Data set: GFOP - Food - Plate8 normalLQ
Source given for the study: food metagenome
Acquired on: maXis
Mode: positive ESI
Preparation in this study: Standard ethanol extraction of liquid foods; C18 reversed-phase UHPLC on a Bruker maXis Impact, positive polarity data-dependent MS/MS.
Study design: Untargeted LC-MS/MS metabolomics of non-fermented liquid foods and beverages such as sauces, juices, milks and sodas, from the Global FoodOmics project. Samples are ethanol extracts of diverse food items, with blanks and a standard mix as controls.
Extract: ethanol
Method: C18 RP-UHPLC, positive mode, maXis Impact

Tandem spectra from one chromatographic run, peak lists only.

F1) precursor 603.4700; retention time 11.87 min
ms2 <- data.frame(mz = c(200.2388, 228.2736, 299.2230, 300.2301, 321.2044, 365.1125, 366.1206, 409.3365, 431.3153, 493.4285, 515.4108, 603.4695),
  intensity = c(18, 6, 12, 6, 6, 52, 5, 11, 6, 16, 8, 100))

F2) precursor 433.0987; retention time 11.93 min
ms2 <- data.frame(mz = c(185.0449, 200.2404, 203.0548, 365.1099, 366.1168, 367.1161, 430.3441),
  intensity = c(9, 6, 16, 100, 17, 3, 2))

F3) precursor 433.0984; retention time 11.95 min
ms2 <- data.frame(mz = c(185.0424, 200.2403, 203.0543, 365.1101, 366.1124, 367.1053),
  intensity = c(5, 6, 22, 100, 14, 2))

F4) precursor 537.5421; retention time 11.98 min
ms2 <- data.frame(mz = c(195.0874, 200.2381, 214.2568, 253.2720, 270.3140, 281.2974, 282.2139, 282.2830, 283.2863, 284.2924, 299.3083, 300.3141, 310.3153, 365.1037, 366.1118, 537.5377),
  intensity = c(2, 2, 1, 1, 1, 12, 2, 100, 23, 2, 20, 5, 1, 2, 1, 6))

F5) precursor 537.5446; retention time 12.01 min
ms2 <- data.frame(mz = c(200.2395, 281.2978, 282.2834, 283.2855, 284.2849, 299.3098, 300.3070, 365.1095),
  intensity = c(10, 16, 100, 25, 6, 30, 4, 3))

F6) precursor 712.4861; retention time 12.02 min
ms2 <- data.frame(mz = c(200.2407, 309.2823, 365.1100, 366.1139, 608.4015, 641.5175, 664.4709, 712.4819),
  intensity = c(6, 21, 15, 6, 7, 5, 6, 100))

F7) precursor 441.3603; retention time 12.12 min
ms2 <- data.frame(mz = c(200.2409, 279.0026, 439.3430, 441.3601),
  intensity = c(6, 6, 4, 100))

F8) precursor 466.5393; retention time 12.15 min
ms2 <- data.frame(mz = c(201.2448, 214.2571, 466.5404),
  intensity = c(3, 3, 100))

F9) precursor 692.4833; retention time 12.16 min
ms2 <- data.frame(mz = c(309.2809, 310.2848, 365.1145, 690.9702, 692.4840),
  intensity = c(14, 5, 6, 7, 100))

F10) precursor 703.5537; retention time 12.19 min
ms2 <- data.frame(mz = c(293.2105, 321.2466, 322.2398, 365.1109, 366.1125, 383.3177, 447.3115, 448.3178, 587.4736, 615.5063, 690.4644, 701.5380, 703.5569),
  intensity = c(4, 13, 2, 47, 5, 7, 8, 3, 2, 5, 2, 4, 100))

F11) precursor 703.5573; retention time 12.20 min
ms2 <- data.frame(mz = c(214.2549, 293.2097, 321.2419, 322.2444, 365.1098, 366.1151, 383.3230, 425.3275, 447.3125, 448.3135, 593.5240, 615.5038, 616.5070, 701.5379, 703.5570),
  intensity = c(3, 7, 22, 5, 65, 8, 6, 3, 8, 3, 3, 10, 5, 5, 100))

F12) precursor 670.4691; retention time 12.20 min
ms2 <- data.frame(mz = c(309.2835, 365.1094, 667.1129, 668.4603, 668.9438, 670.4712),
  intensity = c(9, 18, 4, 4, 4, 100))

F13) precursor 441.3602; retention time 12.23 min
ms2 <- data.frame(mz = c(438.5019, 441.3599),
  intensity = c(5, 100))

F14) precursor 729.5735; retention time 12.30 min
ms2 <- data.frame(mz = c(267.0504, 319.2249, 365.1112, 411.3600, 473.3292, 613.4926, 706.1559, 727.5580, 729.5718),
  intensity = c(6, 9, 9, 4, 5, 7, 4, 5, 100))

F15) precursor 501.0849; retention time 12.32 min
ms2 <- data.frame(mz = c(185.0416, 200.2372, 203.0541, 365.1069, 366.1131, 499.4009),
  intensity = c(9, 9, 9, 100, 11, 72))

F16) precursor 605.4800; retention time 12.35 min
ms2 <- data.frame(mz = c(200.2396, 214.2539, 327.2523, 355.2872, 365.1068, 366.1201, 411.3512, 439.3779, 461.3503, 467.4162, 605.4811),
  intensity = c(9, 5, 10, 7, 20, 7, 7, 6, 7, 6, 100))

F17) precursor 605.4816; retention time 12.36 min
ms2 <- data.frame(mz = c(155.1452, 200.2356, 214.2524, 327.2588, 349.2390, 355.2867, 365.0751, 365.1075, 383.3188, 411.3477, 412.3526, 461.3623, 467.4159, 468.4059, 489.3910, 605.4835),
  intensity = c(4, 4, 4, 12, 4, 8, 4, 13, 5, 8, 4, 5, 8, 5, 5, 100))

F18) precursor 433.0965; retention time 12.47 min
ms2 <- data.frame(mz = c(185.0426, 200.2363, 203.0533, 214.2496, 365.1092, 366.1103),
  intensity = c(11, 9, 23, 5, 100, 21))

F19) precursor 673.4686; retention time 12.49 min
ms2 <- data.frame(mz = c(200.2369, 214.2534, 327.2579, 349.2369, 355.2903, 405.3038, 495.4446, 605.4788, 606.4849, 607.4838),
  intensity = c(7, 7, 5, 6, 7, 7, 10, 100, 51, 12))

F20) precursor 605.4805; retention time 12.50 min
ms2 <- data.frame(mz = c(183.1752, 200.2388, 299.2238, 327.2578, 349.2358, 355.2878, 356.2911, 377.2738, 383.3210, 405.2971, 495.4465, 496.4457, 517.4322, 605.4808),
  intensity = c(2, 5, 5, 8, 6, 8, 3, 3, 9, 3, 10, 6, 4, 100))

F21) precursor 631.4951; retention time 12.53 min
ms2 <- data.frame(mz = c(200.2365, 327.2542, 328.2672, 349.2411, 353.2697, 365.1005, 409.3356, 431.3206, 521.4669, 522.4614, 543.4422, 544.4456, 631.4963),
  intensity = c(3, 6, 3, 4, 5, 3, 3, 3, 9, 6, 5, 3, 100))

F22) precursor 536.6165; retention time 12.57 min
ms2 <- data.frame(mz = c(200.2399, 282.2779, 365.1056, 536.6162),
  intensity = c(9, 5, 4, 100))

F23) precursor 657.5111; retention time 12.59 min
ms2 <- data.frame(mz = c(90.9767, 211.2094, 355.2857, 547.4776, 548.4783, 591.5009, 592.5075, 657.5095),
  intensity = c(5, 6, 12, 9, 7, 100, 27, 83))

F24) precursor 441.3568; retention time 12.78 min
ms2 <- data.frame(mz = c(200.2384, 438.5037, 439.5058, 441.3557),
  intensity = c(7, 40, 17, 100))

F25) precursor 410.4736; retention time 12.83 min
ms2 <- data.frame(mz = c(200.2384, 410.4738),
  intensity = c(4, 100))

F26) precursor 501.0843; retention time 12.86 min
ms2 <- data.frame(mz = c(200.2368, 203.0522, 214.2522, 365.0547, 365.1071, 366.1085, 499.3972),
  intensity = c(5, 7, 4, 4, 100, 11, 77))

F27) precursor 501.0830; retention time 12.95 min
ms2 <- data.frame(mz = c(185.0411, 200.2354, 203.0538, 214.2550, 365.1063, 366.1115, 367.1146, 499.4004),
  intensity = c(5, 4, 10, 3, 100, 12, 4, 48))

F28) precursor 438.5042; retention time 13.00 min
ms2 <- data.frame(mz = c(200.2331, 438.5024),
  intensity = c(6, 100))

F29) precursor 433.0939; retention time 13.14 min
ms2 <- data.frame(mz = c(90.9771, 158.9642, 177.0125, 185.0427, 203.0522, 226.9508, 267.0446, 365.1056, 366.1087, 367.1124),
  intensity = c(1, 3, 2, 5, 15, 2, 2, 100, 14, 3))

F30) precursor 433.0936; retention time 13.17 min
ms2 <- data.frame(mz = c(90.9761, 158.9642, 184.8863, 185.0454, 203.0540, 226.9512, 365.1041, 366.1105),
  intensity = c(22, 26, 11, 5, 12, 15, 100, 13))
